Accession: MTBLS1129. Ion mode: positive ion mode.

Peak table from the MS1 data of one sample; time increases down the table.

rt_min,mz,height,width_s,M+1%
6.97,99.513,6.1e3,23,-
6.97,627.532,4.1e3,27,-
6.97,282.635,3.6e3,3,-
6.97,273.914,3.2e3,4,-
6.98,574.386,7.0e3,4,32
6.98,297.240,4.6e3,4,-
6.98,371.768,4.4e3,7,-
6.98,337.104,3.2e3,30,-
6.98,184.986,7.4e3,22,-
6.98,422.762,4.4e3,21,59
6.98,410.761,3.7e3,15,-
6.98,603.534,3.3e3,30,-
6.98,229.142,3.2e3,4,-
6.99,508.341,2.5e4,3,21
6.99,530.320,3.7e3,2,-
6.99,428.337,3.4e3,1,-
6.99,367.321,1.2e4,4,23
7.00,804.549,3.0e4,2,40
7.00,780.551,2.1e4,2,34
7.00,778.535,2.0e4,2,40
7.00,752.518,1.4e4,2,-
7.00,867.541,9.7e3,2,37
7.00,448.287,5.2e3,2,-
7.00,596.367,4.5e3,2,-
7.00,441.191,3.8e3,3,-
7.00,321.238,3.7e3,4,-
7.00,893.556,3.4e3,2,-
7.00,844.531,3.2e3,12,-
7.00,572.369,2.6e4,2,23
7.00,754.535,7.7e3,2,-
7.00,588.258,7.7e3,3,-
7.00,583.269,7.2e3,3,25
7.00,854.563,6.0e3,2,42
7.00,913.528,4.6e3,2,-
7.00,798.544,4.1e3,3,-
7.00,605.246,3.5e3,2,-
7.00,620.196,3.4e3,4,-
7.00,889.528,3.3e3,2,-
7.01,510.282,8.0e3,2,-
7.01,151.035,6.6e3,1,-
7.01,338.341,5.4e3,2,-
7.02,529.255,9.5e3,3,58
7.02,302.615,6.8e3,4,-
7.02,542.259,3.4e3,2,-
7.02,269.643,2.9e4,5,25
7.02,518.256,2.0e4,5,14
7.02,760.928,1.9e4,3,80
7.02,520.773,1.3e4,4,19
7.02,940.530,1.1e4,3,42
7.02,512.282,1.0e4,4,70
7.02,958.540,9.4e3,3,48
7.02,504.712,7.4e3,1,-
7.02,271.980,7.1e3,4,-
7.02,752.938,6.3e3,3,95
7.02,769.913,5.1e3,3,77
7.02,579.271,4.6e3,5,-
7.02,367.182,4.4e3,5,-
7.02,270.625,4.3e3,3,-
7.02,577.246,4.1e3,4,-
7.02,993.601,3.9e3,2,126
7.03,482.946,2.8e4,2,-
7.03,421.271,1.8e4,4,20
7.03,500.244,1.5e4,5,-
7.03,290.139,1.1e4,5,-
7.03,485.152,1.1e4,2,-
7.03,486.776,9.0e3,2,-
7.03,484.103,8.0e3,2,-
7.03,464.703,7.4e3,2,-
7.03,252.649,7.0e3,2,35
7.03,443.252,6.3e3,5,-
7.03,501.527,5.5e3,2,-
7.03,262.637,5.1e3,4,28
7.03,262.156,3.5e3,5,-
7.03,487.914,9.1e3,2,-
7.03,459.220,5.7e3,5,32
7.03,503.291,5.5e3,4,-
7.03,963.956,3.6e3,2,-
7.04,274.168,5.3e3,2,-
7.05,781.952,9.7e3,3,83
7.05,491.796,5.0e3,3,59
7.05,773.963,4.5e3,3,69
7.05,177.958,4.4e3,7,-
7.05,790.938,3.6e3,3,74
7.05,514.332,2.8e4,3,61
7.05,184.074,1.7e4,5,-
7.05,531.307,1.7e4,3,57
7.05,528.918,1.1e4,3,-
7.05,273.670,1.0e4,3,-
7.05,500.800,7.5e3,3,-
7.05,532.809,3.6e3,4,-
7.05,492.294,3.6e3,3,-
7.05,522.556,3.2e3,2,-
7.06,525.019,2.6e4,3,-
7.06,527.484,8.4e3,2,-
7.06,291.646,5.4e3,5,-
7.06,533.307,7.5e3,3,38
7.06,312.162,3.7e3,5,34
7.06,272.656,3.5e3,3,-
7.07,282.673,1.9e4,3,-
7.07,805.025,1.1e4,3,104
7.07,535.858,1.1e4,3,15
7.07,541.293,1.0e4,4,49
7.07,311.163,8.2e3,4,38
7.07,370.366,8.1e3,4,23
7.07,795.490,5.3e3,3,-
7.07,283.661,5.3e3,5,34
7.07,375.215,3.3e3,3,60
7.07,272.659,3.3e3,5,-
7.07,290.665,2.6e4,5,29
7.07,530.377,2.0e4,3,-
7.07,600.402,1.4e4,3,26
7.07,552.331,1.3e4,3,44
7.07,294.189,1.0e4,5,50
7.07,535.356,9.8e3,3,35
7.07,554.333,7.5e3,3,65
7.07,303.193,6.7e3,4,55
7.07,839.526,4.0e3,3,88
7.08,546.774,2.7e4,3,-
7.08,626.301,7.8e3,4,23
7.08,808.025,6.4e3,3,66
7.08,646.276,1.5e4,5,46
7.08,323.638,1.2e4,4,33
7.08,625.312,1.2e4,3,-
7.08,592.345,9.9e3,4,37
7.08,315.650,5.4e3,4,45
7.08,332.631,5.4e3,4,-
7.08,632.331,4.3e3,3,-
7.08,630.301,4.3e3,3,-
7.09,631.329,2.0e4,3,23
7.09,442.389,1.1e4,3,25
7.09,614.336,6.2e3,3,34
7.09,468.439,4.7e3,2,30
7.09,622.384,4.1e3,3,-
7.10,475.282,6.4e3,9,28
7.10,396.383,5.4e3,4,32
7.10,376.319,3.6e3,4,38
7.11,214.918,8.9e3,7,-
7.11,535.829,5.1e3,2,-
7.11,255.945,3.2e3,3,-
7.12,225.911,4.9e3,3,18
7.12,496.339,4.9e3,6,25
7.12,128.019,4.5e3,8,-
7.12,265.660,4.4e3,4,44
7.12,217.107,4.1e3,3,-
7.12,428.339,4.0e3,4,-
7.12,385.292,3.7e3,4,33
7.13,503.246,1.9e4,4,-
7.13,84.960,9.3e3,8,-
7.13,336.325,5.2e3,4,-
7.13,441.297,4.3e3,3,-
7.13,566.261,4.3e3,3,-
7.13,367.321,3.0e4,4,22
7.13,297.240,4.8e3,4,-
7.14,488.357,2.0e4,6,-
7.14,548.837,3.6e3,3,-
7.14,97.992,1.1e4,9,-
7.14,143.996,6.2e3,7,-
7.14,403.283,4.1e3,3,27
7.15,588.341,1.5e4,4,30
7.15,634.337,1.4e4,3,30
7.15,513.294,1.1e4,4,-
7.15,572.613,7.2e3,2,-
7.15,425.265,7.0e3,3,-
7.15,303.660,5.4e3,4,-
7.15,286.681,5.4e3,4,-
7.15,657.343,5.2e3,4,30
7.15,651.332,3.7e3,3,36
7.16,167.012,5.6e3,8,-
7.16,110.009,5.3e3,8,-
7.16,336.646,4.4e3,4,-
7.16,422.761,4.2e3,7,-
7.16,569.359,3.1e3,3,58
7.17,142.978,8.2e3,8,-
7.17,472.362,3.4e3,7,-
7.17,258.133,3.2e3,4,-
7.18,371.766,4.6e3,9,-
7.18,225.911,5.6e3,4,-
7.18,570.276,5.6e3,3,23
7.18,400.271,3.3e3,7,-
7.19,526.549,9.3e3,2,-
7.19,282.635,2.9e4,8,30
7.19,582.232,7.6e3,3,26
7.19,421.271,6.2e3,9,24
7.19,354.295,6.1e3,8,-
7.20,359.150,8.9e3,3,24
7.20,325.201,6.0e3,3,31
7.20,913.524,4.9e3,9,44
7.20,893.555,4.5e3,8,-
7.20,768.574,4.4e3,2,-
7.20,889.524,4.1e3,10,58
7.20,863.508,3.5e3,3,-
7.20,666.481,3.5e3,8,-
7.21,285.221,9.3e3,3,23
7.21,567.272,7.6e3,5,32
7.21,706.527,3.7e3,3,37
7.21,632.431,3.5e3,6,-
7.21,422.729,3.2e3,2,-
7.21,267.210,3.2e3,4,-
7.22,735.415,1.5e4,3,42
7.22,534.302,1.1e4,4,-
